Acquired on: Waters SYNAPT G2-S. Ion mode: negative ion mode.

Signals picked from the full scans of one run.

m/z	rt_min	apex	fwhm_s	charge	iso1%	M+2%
225.082	10.56	1.4e2	26	-	-	-
209.086	10.56	1.4e2	35	-	-	-
1065.552	10.61	3.5e2	79	-	-	-
100.938	10.61	3.3e2	23	-	-	-
251.096	10.61	2.3e2	32	-	-	-
118.977	10.61	2.2e2	99	-	-	-
299.184	10.61	1.7e2	23	-	-	-
361.158	10.68	2.8e2	38	-	-	-
354.208	10.68	2.2e2	52	-	-	-
482.406	10.68	2.0e2	23	-	-	-
395.304	10.68	2.0e2	23	-	-	-
84.950	10.68	2.0e2	78	-	-	-
157.940	10.68	2.0e2	90	-	-	-
223.011	10.68	1.6e2	29	-	-	-
425.347	10.68	1.5e2	26	-	-	-
86.998	10.68	1.4e2	55	-	-	-
217.115	10.73	3.3e2	52	-	-	-
363.212	10.73	3.1e2	15	-	-	-
342.192	10.73	2.8e2	78	-	-	-
145.060	10.73	2.3e2	32	-	-	-
309.201	10.73	2.0e2	23	-	-	-
313.100	10.73	2.0e2	136	-	-	-
257.212	10.73	1.6e2	29	-	-	-
267.232	10.73	1.6e2	24	-	-	-
69.007	10.73	1.4e2	35	-	-	-
270.988	10.73	1.3e2	32	-	-	-
295.152	10.79	2.2e2	102	-	-	-
571.314	10.79	2.2e2	66	-	-	-
354.140	10.79	2.0e2	110	-	-	-
337.178	10.79	2.0e2	35	-	-	-
433.317	10.79	1.3e2	23	-	-	-
1065.564	10.84	2.4e2	23	-	-	-
598.469	10.84	1.7e2	67	-	-	-
223.137	10.84	1.6e2	32	-	-	-
412.179	10.89	2.3e2	29	-	-	-
338.202	10.89	1.9e2	29	-	-	-
313.197	10.89	1.8e2	32	-	-	-
214.056	10.89	1.8e2	21	-	-	-
817.446	10.89	1.5e2	35	-	-	-
323.145	10.89	1.4e2	41	-	-	-
243.198	10.89	1.3e2	35	-	-	-
267.158	10.94	3.3e2	344	-	-	-
328.176	10.94	2.8e2	84	-	-	-
200.970	10.94	2.7e2	229	-	-	-
485.324	10.94	2.6e2	198	-	-	-
475.151	10.94	2.4e2	121	-	-	-
225.153	10.94	2.4e2	119	-	-	-
287.220	10.94	2.0e2	52	-	-	-
297.166	10.94	1.9e2	38	-	-	-
383.341	10.94	1.8e2	26	-	-	-
383.130	10.94	1.7e2	35	-	-	-
275.165	10.94	1.4e2	21	-	-	-
315.250	10.94	1.3e2	50	-	-	-
559.405	10.94	1.3e2	32	-	-	-
257.043	10.99	3.4e2	219	-	-	-
171.991	10.99	3.0e2	299	-	-	-
260.109	10.99	2.7e2	224	-	-	-
1017.568	10.99	2.2e2	93	-	-	-
398.217	10.99	2.1e2	32	-	-	-
167.115	10.99	1.8e2	46	-	-	-
377.149	10.99	1.8e2	93	-	-	-
395.247	10.99	1.8e2	35	-	-	-
367.149	10.99	1.7e2	35	-	-	-
254.045	10.99	1.5e2	17	-	-	-
627.091	11.04	2.1e2	17	-	-	-
291.077	11.04	1.7e2	41	-	-	-
411.331	11.04	1.7e2	35	-	-	-
193.105	11.04	1.6e2	44	-	-	-
295.948	11.04	1.6e2	20	-	-	-
963.567	11.09	3.1e2	119	-	-	-
156.989	11.09	2.2e2	99	-	-	-
229.147	11.09	1.9e2	41	-	-	-
367.163	11.09	1.8e2	29	-	-	-
499.338	11.09	1.7e2	38	-	-	-
469.263	11.09	1.3e2	23	-	-	-
967.589	11.17	2.2e2	17	-	-	-
211.139	11.17	2.2e2	32	-	-	-
327.211	11.17	2.2e2	206	-	-	-
194.912	11.17	2.1e2	20	-	-	-
136.901	11.17	2.1e2	29	-	-	-
323.119	11.17	2.0e2	41	-	-	-
397.143	11.17	1.9e2	67	-	-	-
238.934	11.17	1.9e2	110	-	-	-
199.031	11.17	1.9e2	79	-	-	-
379.204	11.17	1.8e2	29	-	-	-
517.361	11.17	1.8e2	87	-	-	-
474.263	11.17	1.5e2	61	-	-	-
730.386	11.22	1.9e2	35	-	-	-
238.075	11.22	1.6e2	75	-	-	-
269.138	11.22	1.4e2	52	-	-	-
441.230	11.27	2.1e2	47	-	-	-
274.980	11.27	2.1e2	75	-	-	-
220.149	11.27	2.0e2	21	-	-	-
310.144	11.27	1.9e2	95	-	-	-
453.374	11.27	1.6e2	29	-	-	-
379.170	11.27	1.4e2	21	-	-	-
964.566	11.27	1.4e2	32	-	-	-
309.203	11.27	1.3e2	23	-	-	-
117.930	11.32	2.6e2	122	-	-	-
353.152	11.32	2.6e2	102	-	-	-
290.139	11.32	2.5e2	148	-	-	-
806.347	11.32	2.5e2	174	-	-	-
354.135	11.32	2.3e2	46	-	-	-
337.175	11.32	2.3e2	87	-	-	-
144.991	11.32	2.1e2	113	-	-	-
408.172	11.32	2.0e2	32	-	-	-
616.311	11.32	1.9e2	101	-	-	-
725.451	11.32	1.8e2	49	-	-	-
223.103	11.32	1.5e2	40	-	-	-
492.335	11.37	3.2e2	393	-	-	-
295.182	11.37	2.2e2	101	-	-	-
210.046	11.37	1.8e2	15	-	-	-
214.054	11.37	1.7e2	29	-	-	-
240.029	11.37	1.5e2	32	-	-	-
299.197	11.37	1.4e2	29	-	-	-
1031.485	11.42	3.2e2	226	1	51	-
263.165	11.42	2.9e2	49	-	-	-
598.466	11.42	2.2e2	49	-	-	-
489.277	11.42	2.2e2	108	-	-	-
161.021	11.47	2.5e2	148	-	-	-
367.347	11.47	2.0e2	84	-	-	-
439.250	11.47	1.7e2	18	-	-	-
244.985	11.47	1.6e2	35	-	-	-
510.283	11.47	1.6e2	35	-	-	-
1175.665	11.47	1.5e2	38	-	-	-
258.053	11.52	3.0e2	104	-	-	-
357.150	11.52	2.7e2	102	-	-	-
354.201	11.52	1.8e2	46	-	-	-
131.002	11.52	1.6e2	29	-	-	-
514.295	11.52	1.6e2	35	-	-	-
171.074	11.57	2.6e2	299	-	-	-
441.285	11.57	2.5e2	23	-	-	-
423.142	11.57	2.1e2	49	-	-	-
223.137	11.57	2.1e2	81	-	-	-
251.019	11.57	2.1e2	58	-	-	-
167.078	11.57	1.6e2	23	-	-	-
145.059	11.57	1.6e2	17	-	-	-
351.177	11.65	2.4e2	87	-	-	-
569.301	11.65	2.1e2	29	-	-	-
197.160	11.65	2.0e2	139	-	-	-
197.026	11.65	1.9e2	35	-	-	-
253.083	11.65	1.9e2	55	-	-	-
167.115	11.70	3.2e2	61	-	-	-
313.158	11.70	2.7e2	21	-	-	-
369.163	11.70	2.6e2	131	-	-	-
357.157	11.70	2.6e2	116	-	-	-
153.982	11.70	2.3e2	38	-	-	-
840.416	11.70	2.2e2	75	-	-	-
348.944	11.70	2.2e2	102	-	-	-
162.990	11.70	2.0e2	29	-	-	-
279.124	11.70	1.7e2	76	-	-	-
287.220	11.70	1.7e2	43	-	-	-
237.113	11.70	1.7e2	41	-	-	-
292.981	11.70	1.7e2	32	-	-	-
693.487	11.70	1.2e2	17	-	-	-
963.566	11.75	2.8e2	87	-	-	-
185.088	11.75	1.7e2	12	-	-	-
738.422	11.80	2.6e2	32	-	-	-
100.937	11.80	2.3e2	32	-	-	-
251.096	11.80	2.3e2	119	-	-	-
433.315	11.80	2.0e2	35	-	-	-
257.213	11.80	1.6e2	26	-	-	-
277.179	11.85	2.9e2	18	-	-	-
256.237	11.85	2.8e2	47	-	-	-
682.485	11.85	2.7e2	61	-	-	-
249.153	11.85	2.3e2	23	-	-	-
196.989	11.85	2.1e2	32	-	-	-
401.110	11.85	2.0e2	46	-	-	-
287.147	11.85	1.7e2	43	-	-	-
155.960	11.85	1.5e2	26	-	-	-
161.011	11.85	1.4e2	26	-	-	-
397.318	11.90	2.6e2	99	-	-	-
429.135	11.90	2.0e2	131	-	-	-
380.262	11.90	2.0e2	38	-	-	-
342.191	11.90	1.9e2	35	-	-	-
270.988	11.90	1.7e2	15	-	-	-
237.080	11.90	1.6e2	40	-	-	-
499.338	11.95	2.3e2	52	-	-	-
627.092	11.95	2.1e2	102	-	-	-
492.324	11.95	1.8e2	40	-	-	-
301.163	11.95	1.7e2	58	-	-	-
197.033	11.95	1.6e2	44	-	-	-
323.215	11.95	1.6e2	64	-	-	-
682.491	12.00	2.5e2	32	-	-	-
169.094	12.00	2.4e2	72	-	-	-
365.225	12.00	2.1e2	105	-	-	-
181.016	12.00	1.8e2	101	-	-	-
469.259	12.00	1.7e2	18	-	-	-
495.289	12.00	1.4e2	29	-	-	-
378.143	12.00	1.2e2	32	-	-	-
143.997	12.05	3.3e2	257	-	-	-
258.055	12.05	3.0e2	32	-	-	-
967.579	12.05	2.7e2	55	-	-	-
293.951	12.05	2.2e2	32	-	-	-
223.032	12.05	1.9e2	119	-	-	-
225.082	12.05	1.4e2	44	-	-	-
223.101	12.05	1.3e2	17	-	-	-
612.275	12.13	3.5e2	350	-	-	-
395.303	12.13	2.0e2	78	-	-	-
200.968	12.13	1.9e2	41	-	-	-
